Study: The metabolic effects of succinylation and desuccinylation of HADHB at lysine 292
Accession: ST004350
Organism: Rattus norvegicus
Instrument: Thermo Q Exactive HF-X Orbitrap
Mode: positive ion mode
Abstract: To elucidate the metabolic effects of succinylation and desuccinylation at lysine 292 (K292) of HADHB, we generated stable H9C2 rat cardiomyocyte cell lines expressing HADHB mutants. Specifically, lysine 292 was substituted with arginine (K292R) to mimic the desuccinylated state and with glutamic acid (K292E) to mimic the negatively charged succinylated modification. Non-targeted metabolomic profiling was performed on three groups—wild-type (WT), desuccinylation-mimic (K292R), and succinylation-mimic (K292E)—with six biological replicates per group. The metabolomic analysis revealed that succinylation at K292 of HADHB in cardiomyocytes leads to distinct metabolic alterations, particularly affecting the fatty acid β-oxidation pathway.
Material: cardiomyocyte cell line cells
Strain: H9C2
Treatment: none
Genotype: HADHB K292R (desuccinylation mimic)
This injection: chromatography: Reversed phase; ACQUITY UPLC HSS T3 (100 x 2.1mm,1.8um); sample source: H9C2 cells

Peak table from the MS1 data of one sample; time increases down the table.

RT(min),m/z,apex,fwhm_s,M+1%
0.94,150.000,1.8e6,5,-
0.94,347.995,1.6e6,5,-
0.94,98.097,1.4e6,6,-
0.96,133.074,6.4e6,4,-
0.96,110.027,6.2e6,3,-
0.96,134.027,5.5e6,4,-
0.96,258.110,4.9e6,3,-
0.96,460.987,4.2e6,4,-
0.96,299.044,3.6e6,5,-
0.96,172.956,3.3e6,11,-
0.96,162.113,2.9e6,5,-
0.96,399.145,2.1e6,3,-
0.96,144.048,2.1e6,3,-
0.96,283.987,2.1e6,5,-
0.96,309.094,1.8e6,3,-
0.96,347.903,1.7e6,4,-
0.96,171.982,1.5e6,5,-
0.96,93.141,1.4e6,11,-
0.96,263.146,1.3e6,5,-
0.97,134.045,8.7e6,4,-
0.97,403.030,7.1e6,4,-
0.97,289.944,5.5e6,5,-
0.97,333.964,4.1e6,4,-
0.97,326.014,3.2e6,4,-
0.97,522.986,3.1e6,3,-
0.97,370.175,2.5e6,3,-
0.97,453.923,2.2e6,3,-
0.97,309.138,1.7e6,3,-
0.97,407.135,1.6e6,6,-
0.97,381.047,1.5e6,3,-
0.98,170.042,8.1e6,5,-
0.98,311.984,4.5e6,5,-
0.98,290.001,2.5e6,4,-
0.98,323.011,2.3e6,5,-
0.98,431.941,1.7e6,4,-
0.98,297.967,1.7e6,3,-
0.98,409.959,1.6e6,3,-
0.98,167.093,1.5e6,3,-
0.98,244.896,1.4e6,9,-
0.98,144.102,9.7e5,8,-
0.98,100.040,9.6e5,9,-
0.98,124.059,9.3e5,9,-
0.99,80.050,1.0e7,5,-
0.99,240.926,7.5e6,11,-
0.99,278.881,5.8e6,12,-
0.99,502.827,4.5e6,8,-
0.99,404.848,4.3e6,10,-
0.99,398.838,3.7e6,9,-
0.99,100.989,3.3e6,10,-
0.99,249.156,2.7e6,4,-
0.99,518.799,1.2e6,9,-
0.99,440.823,9.8e5,8,-
0.99,462.805,9.8e5,5,-
0.99,300.863,8.6e5,8,-
0.99,142.123,8.3e5,8,-
0.99,144.952,8.2e5,8,-
1.01,131.011,9.9e6,10,-
1.01,360.883,4.1e6,9,-
1.01,113.000,3.6e6,9,-
1.01,622.782,3.2e6,5,-
1.01,116.995,3.1e6,10,-
1.01,480.843,2.3e6,5,-
1.01,122.097,2.2e6,13,-
1.01,384.151,1.7e6,6,-
1.01,524.807,1.3e6,9,-
1.01,89.080,1.1e6,10,-
1.01,76.065,1.1e6,9,-
1.01,420.822,1.0e6,8,-
1.01,151.097,8.5e5,9,-
1.01,380.822,8.0e5,5,-
1.01,226.097,8.0e5,8,-
1.01,438.780,7.9e5,5,-
1.01,109.076,7.8e5,8,-
1.01,160.920,7.7e5,7,-
1.01,610.186,7.6e5,9,-
1.02,128.071,2.4e6,12,-
1.02,336.839,1.4e6,9,-
1.02,98.061,1.1e6,11,-
1.02,137.096,1.0e6,8,-
1.02,358.820,9.2e5,8,-
1.02,187.065,8.5e5,8,-
1.02,503.105,7.7e5,8,-
1.03,94.066,9.1e6,348,-
1.03,98.989,4.4e6,5,-
1.03,98.994,1.6e6,7,-
1.03,335.279,1.2e6,9,-
1.03,217.158,7.4e5,7,-
1.05,195.065,5.4e6,84,-
1.05,593.157,1.3e6,11,61
1.05,135.117,1.1e6,10,-
1.05,185.154,9.0e5,8,-
1.05,536.165,8.3e5,8,-
1.06,446.121,2.3e6,10,-
1.06,331.002,1.7e6,11,-
1.06,291.252,1.4e6,10,-
1.06,161.081,1.4e6,10,-
1.06,171.138,1.3e6,10,-
1.06,111.092,1.3e6,10,-
1.06,113.096,1.3e6,9,-
1.06,174.149,1.2e6,6,-
1.06,219.175,9.5e5,8,-
1.06,356.071,8.3e5,5,-
1.06,521.135,7.5e5,8,-
1.07,204.123,8.4e6,4,-
1.07,139.112,4.6e6,59,-
1.07,198.097,1.1e6,9,-
1.07,419.316,8.4e5,8,-
1.08,130.086,9.6e6,6,-
1.08,129.102,5.0e6,8,-
1.08,224.128,4.7e6,6,-
1.08,81.070,3.5e6,33,-
1.08,107.086,2.8e6,11,-
1.08,89.060,2.0e6,11,-
1.08,96.045,1.6e6,7,-
1.08,215.164,1.2e6,8,-
1.08,217.180,1.1e6,9,-
1.08,167.056,8.1e5,5,-
1.08,124.076,8.1e5,7,-
1.08,205.086,8.0e5,9,-
1.08,151.075,7.5e5,8,-
1.08,95.061,7.4e5,8,-
1.10,75.064,8.3e6,12,-
1.10,183.081,8.3e6,10,-
1.10,109.102,5.3e6,21,-
1.10,445.120,5.3e6,14,-
1.10,108.081,4.4e6,344,-
1.10,88.040,4.2e6,104,-
1.10,371.101,3.7e6,7,-
1.10,100.076,3.3e6,14,-
1.10,151.112,3.2e6,11,-
1.10,110.060,3.2e6,76,-
1.10,113.060,3.1e6,17,-
1.10,129.091,2.9e6,10,-
1.10,519.136,2.3e6,11,-
1.10,181.049,2.0e6,11,-
1.10,140.069,1.9e6,6,-
1.10,169.122,1.8e6,9,-
1.10,115.039,1.7e6,9,-
1.10,157.122,1.7e6,9,-
1.10,184.058,1.5e6,11,-
1.10,202.181,1.4e6,4,-
1.10,143.070,1.2e6,9,-
1.10,245.077,1.0e6,6,-
1.10,220.118,1.0e6,9,-
1.10,158.081,8.9e5,8,-
1.10,221.153,8.1e5,8,-
1.10,374.958,7.8e5,4,-
1.10,148.097,7.7e5,8,-
1.10,185.042,7.6e5,3,-
1.10,83.086,7.6e5,8,-
1.11,101.060,7.9e6,11,-
1.11,79.022,5.1e6,6,-
1.11,197.041,3.4e6,4,-
1.11,143.107,3.1e6,11,-
1.11,155.107,2.6e6,14,-
1.11,127.112,2.2e6,11,-
1.11,164.136,2.0e6,11,-
1.11,217.068,1.9e6,5,-
1.11,316.999,1.8e6,4,-
1.11,111.044,1.4e6,9,-
1.11,181.122,8.7e5,8,-
1.11,82.066,8.6e5,11,-
1.11,229.907,8.0e5,8,-
1.12,196.961,5.7e6,11,-
1.12,338.902,2.8e6,9,-
1.12,143.034,2.6e6,114,-
1.12,141.091,2.6e6,10,-
1.12,90.092,2.5e6,11,-
1.12,116.011,1.9e6,5,-
1.12,161.096,1.4e6,9,-
1.12,122.060,1.1e6,9,-
1.12,117.055,9.3e5,8,-
1.13,115.076,6.2e6,12,-
1.13,686.094,4.7e6,4,-
1.13,366.723,4.5e6,4,-
1.13,172.040,4.3e6,4,-
1.13,99.081,4.3e6,8,-
1.13,99.044,4.0e6,14,-
1.13,97.065,4.0e6,42,-
1.13,85.029,3.1e6,25,-
1.13,355.070,3.0e6,9,-
1.15,104.053,8.8e6,4,-
1.15,201.052,6.3e6,4,-
1.15,203.223,5.4e6,7,-
1.15,168.065,5.1e6,3,-
1.15,152.071,3.9e6,4,-
1.15,152.032,3.9e6,4,-
1.15,164.042,2.6e6,12,-
1.15,127.076,2.4e6,11,-
1.15,85.065,2.3e6,7,-
1.16,121.065,8.9e6,4,-
1.16,179.048,7.8e6,3,-
1.16,191.048,6.3e6,3,-
1.16,90.046,4.9e6,4,-
1.16,214.087,4.4e6,3,-
1.16,77.021,4.3e6,3,-
1.16,181.460,4.0e6,5,-
1.16,198.087,3.4e6,3,-
1.16,124.039,3.3e6,7,-
1.16,137.132,3.2e6,46,-
